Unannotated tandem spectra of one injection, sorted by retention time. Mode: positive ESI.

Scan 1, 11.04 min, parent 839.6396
191.1003 (11), 313.3255 (11), 375.3161 (21), 376.3225 (15), 417.3813 (12), 613.5884 (100), 614.5910 (32), 615.6000 (14), 771.6364 (15), 772.6458 (16), 835.6151 (41), 836.6159 (55), 836.7026 (15), 837.6145 (37), 837.7195 (14), 837.7697 (21), 837.8441 (14), 839.6437 (87)

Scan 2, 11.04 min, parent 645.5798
188.1850 (5), 259.1971 (6), 300.8803 (5), 313.3203 (5), 314.2196 (5), 331.2370 (8), 335.1194 (7), 379.7131 (6), 388.2932 (6), 424.4505 (6), 558.6757 (5), 574.4410 (7), 617.5216 (5), 642.5789 (8), 642.6192 (6), 643.4785 (7), 643.5707 (100), 645.5820 (37)

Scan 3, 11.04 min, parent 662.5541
231.1278 (10), 287.1554 (9), 311.3438 (11), 325.3341 (9), 394.2676 (10), 417.1739 (9), 420.2732 (10), 436.2860 (25), 494.6554 (9), 577.5028 (10), 599.5526 (9), 618.4913 (11), 659.5929 (11), 659.6781 (9), 660.4957 (12), 660.5389 (19), 660.5897 (13), 662.5531 (100)

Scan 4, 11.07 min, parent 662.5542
184.9285 (8), 267.2308 (8), 272.2417 (9), 305.2322 (7), 362.9924 (7), 376.2812 (8), 379.2404 (7), 394.2630 (16), 394.3132 (7), 395.2821 (8), 397.2883 (9), 413.0018 (8), 436.2853 (16), 439.2976 (8), 533.4746 (7), 603.6760 (7), 660.5397 (13), 662.5573 (100)

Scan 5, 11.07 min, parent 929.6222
494.6516 (18), 495.6608 (19), 500.4671 (8), 583.3558 (20), 605.3474 (10), 797.5725 (9), 861.6264 (100), 862.6306 (55), 863.6350 (23), 864.6370 (11), 887.5601 (8), 925.7891 (9), 926.8406 (10), 926.9066 (11), 927.7020 (10), 927.7523 (15), 927.8779 (10), 929.6285 (44)

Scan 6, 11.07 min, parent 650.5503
156.0988 (9), 281.1470 (10), 303.2916 (8), 349.2429 (10), 362.2496 (9), 366.1732 (10), 379.0583 (10), 390.2727 (10), 396.2787 (21), 396.3234 (12), 520.4357 (9), 587.4221 (11), 647.5373 (14), 647.5908 (17), 648.5439 (51), 648.6087 (13), 648.9926 (11), 650.5582 (100)

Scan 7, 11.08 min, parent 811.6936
185.0736 (20), 301.1414 (16), 373.1780 (26), 377.3339 (25), 395.3571 (15), 497.3957 (30), 553.3110 (16), 554.3065 (13), 555.3181 (15), 569.4271 (27), 583.3452 (18), 587.5652 (19), 658.5441 (13), 793.6918 (16), 794.6939 (14), 808.7014 (12), 809.5889 (100), 811.7032 (93)

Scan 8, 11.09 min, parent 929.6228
121.1218 (6), 163.1415 (6), 299.2531 (6), 335.3140 (8), 494.6587 (11), 495.6545 (8), 583.3567 (12), 585.6144 (6), 591.6116 (16), 605.3335 (17), 797.5883 (15), 824.4011 (6), 861.6299 (100), 862.6327 (41), 863.6326 (12), 865.6159 (6), 927.8379 (9), 929.6288 (50)

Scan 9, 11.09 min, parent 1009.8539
365.0085 (6), 397.2906 (6), 463.3366 (6), 511.3538 (6), 553.1387 (6), 718.4931 (5), 729.3905 (6), 809.5957 (12), 937.7503 (23), 938.7600 (39), 939.7571 (11), 1005.8344 (6), 1005.8992 (6), 1005.9500 (6), 1006.8362 (7), 1006.8906 (6), 1007.8411 (7), 1009.8608 (100)

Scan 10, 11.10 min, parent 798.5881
149.1579 (23), 173.1512 (25), 199.0286 (27), 285.1624 (27), 331.0816 (24), 446.3377 (26), 494.3900 (24), 541.3037 (32), 543.3107 (37), 569.3230 (41), 575.5656 (49), 576.5667 (39), 581.5372 (24), 583.3516 (47), 584.3724 (44), 795.6849 (28), 796.7266 (43), 798.5923 (100)

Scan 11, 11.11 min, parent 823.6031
287.2740 (19), 335.3881 (19), 377.3988 (22), 475.5245 (22), 483.4569 (19), 498.4204 (19), 567.4203 (38), 568.4210 (28), 583.4561 (100), 584.4623 (22), 653.7050 (19), 735.6508 (25), 753.7545 (20), 759.7680 (19), 820.8724 (45), 821.8041 (44), 821.8585 (29), 821.9003 (30)

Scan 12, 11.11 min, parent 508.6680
157.1004 (79), 226.2324 (66), 227.1375 (57), 234.1869 (59), 279.1944 (57), 329.7618 (80), 337.2643 (72), 371.2949 (66), 373.8767 (74), 421.3632 (49), 444.2747 (75), 476.1323 (77), 493.7301 (90), 503.6778 (92), 505.5071 (69), 505.6005 (67), 506.4919 (48), 506.5483 (100)

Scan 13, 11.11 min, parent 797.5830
195.0695 (50), 203.2107 (34), 271.0884 (47), 273.2762 (31), 297.3398 (32), 313.3763 (47), 359.3532 (34), 495.4697 (32), 541.4001 (34), 542.3955 (36), 569.4312 (42), 575.6749 (100), 583.4614 (96), 584.4695 (78), 794.8260 (40), 795.8063 (44), 795.8505 (38), 795.8829 (87)

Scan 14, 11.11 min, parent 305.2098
217.9597 (61), 239.9268 (51), 244.1319 (46), 263.2233 (52), 303.2170 (100), 303.2413 (57), 303.2903 (39)

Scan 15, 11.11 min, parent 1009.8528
199.0387 (22), 259.1663 (20), 327.1897 (21), 378.1726 (21), 386.3957 (24), 391.3846 (23), 427.4457 (21), 545.3066 (22), 589.7234 (24), 599.4498 (23), 626.5178 (22), 681.5809 (28), 847.8694 (20), 937.9219 (86), 938.9185 (100), 939.9258 (41), 960.9047 (21), 1008.0157 (52)

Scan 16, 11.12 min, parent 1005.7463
239.2890 (10), 241.2883 (7), 278.2440 (11), 337.3557 (8), 405.2761 (7), 488.5294 (9), 494.4108 (7), 522.7918 (7), 659.6122 (9), 664.6940 (10), 682.6133 (8), 831.7016 (8), 937.9207 (100), 938.9192 (52), 939.9253 (33), 940.9252 (10), 1001.7434 (10), 1003.0419 (10)

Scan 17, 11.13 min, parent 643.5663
211.0997 (2), 212.0957 (2), 271.3190 (2), 308.3169 (2), 313.3310 (2), 331.2466 (4), 339.2535 (2), 387.2845 (2), 408.2981 (2), 424.9695 (2), 542.6789 (2), 563.5826 (2), 622.5608 (2), 640.5529 (8), 641.0565 (3), 641.5558 (5), 642.0659 (3), 643.5681 (100)

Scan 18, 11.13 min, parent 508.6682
136.0999 (5), 149.0847 (6), 247.2543 (5), 256.3001 (9), 257.3064 (5), 290.8530 (4), 294.9028 (6), 315.1865 (5), 403.4265 (6), 434.4295 (5), 474.5282 (5), 490.4407 (6), 490.9609 (5), 505.8677 (5), 506.4409 (5), 506.6816 (9), 506.8665 (4), 508.6698 (100)

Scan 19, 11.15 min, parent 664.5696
115.1304 (7), 140.1040 (8), 243.2213 (9), 264.3132 (7), 396.2930 (10), 418.2719 (8), 438.3048 (7), 482.4604 (7), 552.4356 (8), 603.5544 (15), 618.4952 (8), 618.6289 (8), 620.5461 (8), 661.5688 (17), 662.5643 (30), 662.6218 (14), 663.0533 (9), 664.5722 (100)

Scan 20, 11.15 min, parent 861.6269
271.0321 (2), 287.0305 (1), 289.0448 (1), 301.2624 (1), 329.0904 (3), 342.2924 (1), 441.3708 (2), 583.3574 (23), 584.3610 (8), 585.3585 (2), 605.3470 (10), 606.3472 (4), 607.3508 (3), 757.7225 (1), 797.5847 (1), 859.6970 (3), 859.8459 (2), 861.6320 (100)

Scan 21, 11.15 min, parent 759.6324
131.1243 (4), 145.0734 (4), 160.1101 (4), 185.0745 (4), 231.1852 (5), 243.1220 (4), 269.2025 (4), 297.2903 (6), 459.3765 (6), 481.3600 (29), 482.3644 (12), 483.3729 (5), 519.3843 (9), 520.3802 (11), 554.4825 (5), 756.6737 (5), 757.1605 (5), 759.6367 (100)

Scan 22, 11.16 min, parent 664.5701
181.2256 (8), 214.1909 (10), 232.0758 (8), 273.1617 (9), 291.2405 (10), 313.2994 (10), 372.2917 (8), 396.2871 (19), 438.2997 (13), 496.3521 (11), 551.4265 (8), 616.4092 (8), 658.5998 (8), 660.6240 (8), 661.5760 (10), 661.6533 (8), 662.5615 (20), 664.5733 (100)

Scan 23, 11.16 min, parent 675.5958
119.1063 (5), 135.1360 (4), 255.2168 (5), 267.1752 (5), 363.2768 (7), 394.1784 (4), 419.3095 (6), 477.5251 (5), 550.6976 (4), 607.5277 (5), 636.5359 (5), 643.5649 (7), 655.7120 (4), 672.5194 (7), 672.6087 (8), 673.5054 (6), 673.6213 (6), 675.6004 (100)

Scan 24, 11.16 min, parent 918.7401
501.4377 (22), 547.3247 (20), 551.3610 (85), 552.3699 (100), 553.3712 (37), 579.3544 (23), 607.3541 (36), 639.3948 (51), 640.4029 (24), 685.5797 (74), 686.5848 (27), 699.7156 (20), 830.7191 (24), 831.7150 (21), 861.6367 (21), 915.8398 (27), 916.8710 (21), 918.7518 (57)

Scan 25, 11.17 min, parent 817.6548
173.1634 (39), 313.3268 (45), 331.2371 (29), 335.3199 (50), 539.3781 (38), 567.3253 (69), 583.3638 (100), 591.5974 (37), 592.6255 (28), 684.5502 (36), 813.6180 (30), 814.6956 (33), 814.7775 (66), 814.8447 (29), 815.6555 (76), 815.7143 (53), 815.7717 (52), 817.6590 (52)

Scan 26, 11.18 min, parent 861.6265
249.1029 (10), 271.0860 (10), 289.1106 (13), 323.3207 (9), 329.1553 (14), 330.1509 (7), 583.4779 (100), 584.4764 (29), 585.4816 (9), 605.4705 (67), 606.4734 (15), 607.4664 (17), 797.7508 (16), 797.8293 (7), 859.0085 (8), 859.8679 (21), 859.9421 (11), 860.0284 (8)

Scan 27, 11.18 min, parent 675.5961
135.1340 (33), 201.0208 (31), 204.1770 (32), 292.3415 (25), 331.3204 (32), 363.3525 (100), 364.3999 (26), 365.3809 (28), 403.1551 (25), 421.4140 (30), 477.5548 (33), 491.3681 (29), 521.5065 (30), 521.5848 (40), 605.7218 (26), 631.6836 (26), 640.7054 (26), 672.8184 (36)

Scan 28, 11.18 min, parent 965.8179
149.1062 (33), 149.1499 (30), 330.1982 (39), 345.3829 (35), 460.5149 (44), 473.5527 (44), 522.7965 (31), 583.4882 (35), 584.4864 (37), 789.8454 (31), 797.9012 (35), 826.8126 (32), 863.9786 (33), 957.1545 (36), 961.9977 (33), 963.0305 (43), 963.9890 (100), 964.1517 (44)

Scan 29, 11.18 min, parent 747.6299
156.0764 (57), 243.2473 (75), 283.3320 (54), 311.3839 (57), 338.4195 (58), 425.3868 (58), 441.4263 (62), 467.4446 (100), 468.4358 (63), 493.4623 (100), 521.5113 (85), 602.7958 (57), 713.7520 (99), 718.7327 (57), 744.8606 (100), 744.9445 (73), 745.7827 (63), 745.8718 (86)

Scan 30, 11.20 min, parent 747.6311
145.1053 (52), 181.1479 (54), 237.1983 (54), 263.2704 (62), 277.2915 (55), 283.3356 (54), 416.1063 (82), 441.4688 (68), 467.4553 (94), 468.4576 (68), 469.4754 (81), 479.4059 (55), 494.7570 (60), 521.5176 (100), 729.7668 (69), 743.7710 (73), 744.8031 (60), 745.7314 (67)

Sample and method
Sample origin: Cyanobacteria
MS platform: maXis
Preparation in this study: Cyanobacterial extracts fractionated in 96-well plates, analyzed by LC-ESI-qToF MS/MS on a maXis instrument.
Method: LC-ESI-qToF MS/MS, maXis
Study: Cyanobacteria
Accession: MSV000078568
